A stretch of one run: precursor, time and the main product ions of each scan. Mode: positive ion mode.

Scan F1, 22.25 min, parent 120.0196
60.9583 7
68.9827 8
84.9601 17
86.9932 28
87.9940 7
88.9530 34
91.0244 6
91.0546 45
102.9707 5
105.0036 100
106.0043 34
106.9638 10
107.0012 16
120.0196 10

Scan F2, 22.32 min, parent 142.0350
56.9428 20
72.9376 52
84.9601 26
86.9930 7
90.9480 33
100.0246 27
105.0035 28
108.9585 11
113.0191 11
113.9638 100
118.0350 16
123.0139 9
128.0192 52
131.9742 74

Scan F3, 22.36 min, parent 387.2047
149.0122 3
267.1623 8
285.1733 42
286.1770 3
303.1841 100
304.1872 8
321.1950 5
326.2016 2
341.1996 18
359.2105 9
369.2099 9
387.2054 24

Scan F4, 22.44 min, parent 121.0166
60.9582 16
70.9803 6
84.9601 25
88.9529 100
88.9907 8
93.0704 8
97.0079 6
102.9705 7
104.9482 5
106.0044 20
106.9635 31
107.0010 55
111.0233 6
121.0169 17

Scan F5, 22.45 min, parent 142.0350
56.9429 22
72.9376 51
84.9601 24
90.9480 35
100.0247 25
105.0036 24
108.9585 10
113.0192 8
113.9639 100
118.0352 13
123.0139 8
127.0347 6
128.0193 47
131.9743 74

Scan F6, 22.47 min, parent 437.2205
83.0860 2
97.1012 2
260.1511 4
317.1789 100
318.1826 9
335.1895 72
336.1927 7
377.2007 2
377.3907 4
391.2155 23
392.2185 2

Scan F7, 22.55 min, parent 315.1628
56.9654 1
225.0797 1
315.1630 100

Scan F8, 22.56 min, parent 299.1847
185.0287 1
199.0811 1
235.1185 1
299.1850 100

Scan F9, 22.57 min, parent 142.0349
56.9428 22
72.9376 53
84.9600 22
86.9931 6
90.9480 33
100.0246 26
105.0035 24
108.9584 11
113.0190 13
113.9638 100
118.0350 14
123.0139 10
128.0193 48
131.9742 70

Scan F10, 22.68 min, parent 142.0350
56.9428 22
65.0972 8
72.9376 55
84.9601 28
90.9480 34
100.0246 25
105.0035 27
108.9585 9
113.0191 11
113.9638 100
118.0350 15
123.0139 10
128.0193 51
131.9742 78

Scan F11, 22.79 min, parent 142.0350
56.9428 24
72.9375 54
84.9601 33
90.9480 35
100.0246 31
102.9705 9
105.0034 27
108.9583 11
113.0191 13
113.9638 100
118.0350 16
123.0140 10
128.0193 56
131.9742 73

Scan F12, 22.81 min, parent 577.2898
64.8826 35
158.9967 32
177.0072 35
199.0281 16
217.0380 13
219.0174 14
275.0435 24
293.0545 77
311.0651 16
313.2050 18
331.2159 23
355.2155 28
531.2846 100
532.2881 21

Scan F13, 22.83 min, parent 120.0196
60.9583 6
68.9827 10
84.9603 12
86.9562 5
86.9931 30
87.9939 8
88.9530 37
91.0243 5
91.0547 34
105.0036 100
106.0043 33
106.9634 12
107.0011 17
120.0199 12

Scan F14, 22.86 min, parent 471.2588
161.0293 23
162.0313 2
179.0397 2
351.2167 100
352.2197 17
369.2273 75
370.2297 14
387.2384 5
392.2434 2
425.2531 9
471.2577 2

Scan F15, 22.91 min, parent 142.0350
56.9428 23
72.9376 53
84.9601 28
86.9930 8
90.9480 37
100.0246 33
105.0035 29
108.9585 12
113.0191 13
113.9638 100
118.0350 20
123.0138 11
128.0193 63
131.9742 72

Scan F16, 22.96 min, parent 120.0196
60.9582 5
68.9826 9
84.9601 8
86.9559 5
86.9931 21
87.9938 8
88.9530 32
91.0546 31
105.0035 100
106.0042 29
106.9635 11
107.0010 16
109.0345 4
120.0200 9

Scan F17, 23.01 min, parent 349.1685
56.9655 1
71.0860 1
84.9601 36
102.9705 8
120.9810 3
123.0807 1
179.1431 10
291.1636 1
293.2108 4
307.1595 1
331.2638 2
349.1686 100

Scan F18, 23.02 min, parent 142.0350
56.9429 20
65.0349 9
72.9376 55
84.9601 34
90.9481 35
100.0247 32
105.0035 33
108.9585 11
113.0191 13
113.9639 100
118.0351 20
123.0139 12
128.0193 65
131.9743 76

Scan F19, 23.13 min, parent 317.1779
56.9644 1
203.0575 1
317.1789 100

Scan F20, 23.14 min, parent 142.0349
56.9429 23
72.9376 54
84.9601 29
86.9931 10
90.9481 37
100.0247 34
105.0035 33
108.9585 10
113.0191 17
113.9639 100
118.0350 18
123.0139 12
128.0193 72
131.9743 84

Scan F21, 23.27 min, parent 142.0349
56.9429 20
72.9376 52
84.9601 30
90.9480 33
100.0246 36
105.0035 33
108.9584 9
113.0191 17
113.9639 100
118.0350 20
123.0140 11
127.0346 9
128.0193 68
131.9743 72

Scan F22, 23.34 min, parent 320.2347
57.0705 100
64.9012 58
67.0548 64
69.0703 61
172.0352 64
301.2527 73

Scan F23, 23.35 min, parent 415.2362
131.0010 2
149.0122 4
177.0070 2
295.1940 19
313.2051 93
314.2087 9
331.2156 100
332.2191 9
339.2212 2
349.2271 4
369.2313 22
370.2338 3
387.2420 9
415.2370 29

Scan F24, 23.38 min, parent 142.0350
56.9429 23
72.9376 53
84.9601 33
86.9931 10
90.9481 38
100.0247 31
105.0036 34
108.9584 10
113.0192 18
113.9639 100
118.0351 23
123.0140 11
128.0193 70
131.9743 77

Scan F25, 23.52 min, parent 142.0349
56.9429 22
72.9376 56
84.9601 40
90.9480 37
100.0246 36
102.9706 11
105.0036 35
108.9587 10
113.0192 17
113.9639 100
118.0350 23
123.0140 11
128.0193 63
131.9743 72

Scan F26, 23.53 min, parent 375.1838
69.0704 2
83.0858 1
84.9601 29
102.9706 5
120.9812 1
157.1012 1
197.1325 1
209.1324 1
223.1481 1
249.1640 4
250.1707 2
251.1792 2
315.1629 2
375.1842 100

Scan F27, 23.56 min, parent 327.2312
62.0606 55
77.0085 100
89.0598 91
95.0192 91
213.0954 60
313.2049 57

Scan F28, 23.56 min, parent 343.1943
56.9645 1
343.1944 100

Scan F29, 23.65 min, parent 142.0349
56.9429 21
72.9376 55
84.9601 29
90.9481 35
100.0247 32
102.9705 9
105.0036 28
108.9586 12
113.0191 15
113.9639 100
118.0351 17
123.0141 11
128.0194 61
131.9743 78

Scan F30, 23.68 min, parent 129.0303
55.0548 4
69.0704 11
73.0651 2
83.0859 4
88.9530 4
99.0037 4
100.0245 3
105.0037 5
113.0191 31
115.0147 100
116.9721 4
118.9674 2
127.0345 26
129.0301 4

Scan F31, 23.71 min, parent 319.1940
56.9646 1
56.9672 1
81.9689 1
84.9593 1
110.9766 1
207.1342 1
284.1472 1
305.2153 1
319.1944 100

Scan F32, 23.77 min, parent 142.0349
56.9428 21
72.9375 55
84.9600 32
90.9480 34
100.0246 25
102.9705 10
105.0035 24
108.9584 11
113.0190 12
113.9638 100
118.0350 15
123.0139 9
128.0192 49
131.9742 73

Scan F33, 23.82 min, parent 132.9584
68.9827 12
72.9377 3
86.9931 33
90.9481 5
91.0244 7
101.0086 5
104.9636 4
105.0036 100
106.0043 4
109.0349 5
119.0191 67
122.9742 3
123.0140 31
128.0194 2

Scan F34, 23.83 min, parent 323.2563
57.0705 6
69.0703 5
95.0859 5
121.1018 7
188.9391 5
276.8739 5
277.0957 14
283.2626 5
294.8857 7
294.9204 5
305.2494 8
308.9006 7
308.9348 5
323.2583 100

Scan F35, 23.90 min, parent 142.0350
56.9429 21
72.9376 51
84.9601 29
90.9481 35
100.0247 25
102.9706 8
105.0036 26
108.9586 10
113.0192 13
113.9639 100
118.0351 14
123.0139 9
128.0194 50
131.9743 72

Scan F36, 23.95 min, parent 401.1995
56.9654 1
84.9601 24
95.0861 1
102.9706 5
120.9811 2
291.2680 1
341.1791 3
355.1939 1
401.1998 100

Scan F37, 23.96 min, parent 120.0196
68.9826 7
84.9601 14
86.9643 4
86.9931 20
87.9939 5
88.9530 31
88.9908 4
91.0546 37
92.0579 4
105.0036 100
106.0043 28
106.9635 9
107.0011 11
120.0202 8

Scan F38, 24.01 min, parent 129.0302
55.0550 4
69.0704 12
73.0652 3
83.0860 5
88.9529 3
99.0034 4
105.0037 3
111.1171 2
113.0192 32
115.0148 100
116.9722 3
127.0347 29
129.0302 5

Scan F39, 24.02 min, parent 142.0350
56.9429 22
72.9376 54
84.9601 30
90.9481 35
100.0247 30
105.0036 30
108.9585 9
113.0191 14
113.9639 100
118.0351 18
123.0140 11
127.0346 10
128.0193 56
131.9743 73

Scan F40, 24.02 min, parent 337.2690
56.9654 12
70.9808 5
79.0546 3
81.0702 3
88.9913 3
91.0546 3
93.0701 3
95.0858 3
171.0929 11
178.1008 100
179.1038 6
180.0975 5
187.1061 21
337.2712 5

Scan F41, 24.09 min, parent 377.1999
56.9653 1
84.9602 30
102.9705 6
120.9812 2
297.2395 2
307.7695 1
317.1788 1
319.1947 1
377.1998 100

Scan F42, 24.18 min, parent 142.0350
56.9429 25
72.9376 52
84.9601 31
90.9481 37
100.0246 30
105.0035 28
108.9586 10
113.0191 19
113.9639 100
118.0350 16
123.0139 11
127.0346 10
128.0193 61
131.9743 72

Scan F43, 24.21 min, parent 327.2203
62.0599 4
295.1941 20
296.1976 3
313.2050 100
314.2087 12

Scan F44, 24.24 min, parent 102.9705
59.8134 6
62.8713 5
64.9334 100
97.6293 21

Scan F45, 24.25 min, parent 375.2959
57.0704 2
95.0856 3
267.2688 3
279.2198 5
314.2090 4
315.2385 6
329.1773 5
332.2181 5
333.2487 100
334.2501 19
341.3048 8
347.1870 4
347.2645 4
361.2447 6

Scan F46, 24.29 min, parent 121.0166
60.9581 16
67.0634 11
75.9451 6
84.9602 28
88.9530 100
88.9907 9
93.0698 6
97.0079 6
102.9703 9
106.0041 20
106.9635 34
107.0011 58
111.0233 12
121.0166 9

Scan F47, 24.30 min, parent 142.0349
56.9429 20
72.9376 58
84.9601 33
90.9481 39
100.0247 33
105.0036 33
108.9584 11
113.0191 15
113.9639 100
118.0351 21
123.0139 12
127.0349 10
128.0194 63
131.9743 79

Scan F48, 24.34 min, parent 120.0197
68.9828 10
84.9601 14
86.9562 8
86.9932 24
87.9940 9
88.9530 27
91.0243 5
91.0546 25
105.0036 100
106.0044 33
106.9636 9
107.0014 14
109.0350 5
120.0202 6

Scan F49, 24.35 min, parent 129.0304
55.0550 4
59.0497 2
69.0704 12
73.0654 3
83.0859 5
88.9529 3
99.0034 4
100.0248 3
105.0037 4
113.0191 31
115.0148 100
116.9721 4
127.0347 26
129.0304 4

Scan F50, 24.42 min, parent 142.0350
56.9429 20
72.9376 56
84.9601 39
90.9480 34
100.0247 32
105.0035 29
108.9585 10
113.0192 16
113.9639 100
118.0352 17
123.0140 13
127.0347 10
128.0194 67
131.9743 82

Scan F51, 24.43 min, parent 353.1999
56.9655 2
57.0704 1
84.9602 69
86.0967 2
102.9706 14
120.9808 5
259.1220 5
277.1329 4
339.2213 7
353.2000 100

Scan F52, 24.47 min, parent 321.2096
56.9654 2
108.1102 1
112.0561 1
127.0363 1
241.2298 1
321.2100 100

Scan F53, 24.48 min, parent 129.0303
55.0549 4
69.0704 10
83.0858 4
88.9529 3
99.0033 3
100.0246 3
105.0036 4
113.0191 34
115.0147 100
116.9721 4
127.0346 27
129.0302 4

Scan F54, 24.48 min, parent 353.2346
66.9350 4
84.9601 85
86.0966 4
102.9705 17
120.9810 6
259.1214 10
277.1327 9
321.2097 29
322.2137 3
339.2207 100
340.2240 12
342.2541 5
343.2528 5
353.2389 7

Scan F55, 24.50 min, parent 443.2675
57.0702 2
86.0966 2
149.0117 3
177.0064 3
323.2253 22
324.2291 2
341.2364 100
342.2400 8
359.2469 63
360.2517 5
397.2625 18
415.2727 8
443.2683 30

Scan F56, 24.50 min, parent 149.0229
56.9655 2
84.9601 100
102.9706 27
111.0235 2
120.9810 15
121.0286 3
138.9914 2
149.0234 24

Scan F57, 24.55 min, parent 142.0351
56.9429 24
72.9376 58
84.9601 37
86.9931 9
90.9481 34
100.0247 35
105.0035 35
108.9586 11
113.0191 14
113.9639 100
118.0350 21
123.0141 11
128.0194 71
131.9743 76

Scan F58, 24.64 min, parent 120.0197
60.9581 5
68.9827 5
84.9602 13
86.9562 6
86.9930 25
87.9937 5
88.9530 39
91.0245 5
91.0546 28
105.0036 100
106.0043 34
106.9636 14
107.0010 17
120.0200 8

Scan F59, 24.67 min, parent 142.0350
56.9428 25
72.9376 57
84.9601 35
90.9480 39
100.0246 39
102.9705 11
105.0035 35
108.9584 12
113.0190 19
113.9638 100
118.0351 23
123.0139 12
128.0193 73
131.9742 84

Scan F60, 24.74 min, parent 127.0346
56.9654 8
57.9354 4
84.9600 100
85.9635 4
97.0078 4
99.0035 12
102.9705 30
105.0035 6
109.1013 4
113.0190 57
116.9721 8
117.0397 5
120.9809 14
127.0344 19

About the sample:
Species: Pavona decussata
Acquired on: ThermoTM Q-ExactiveTM mass spectrometer
Preparation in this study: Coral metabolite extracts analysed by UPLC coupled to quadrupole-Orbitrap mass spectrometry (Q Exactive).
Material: coral
Project: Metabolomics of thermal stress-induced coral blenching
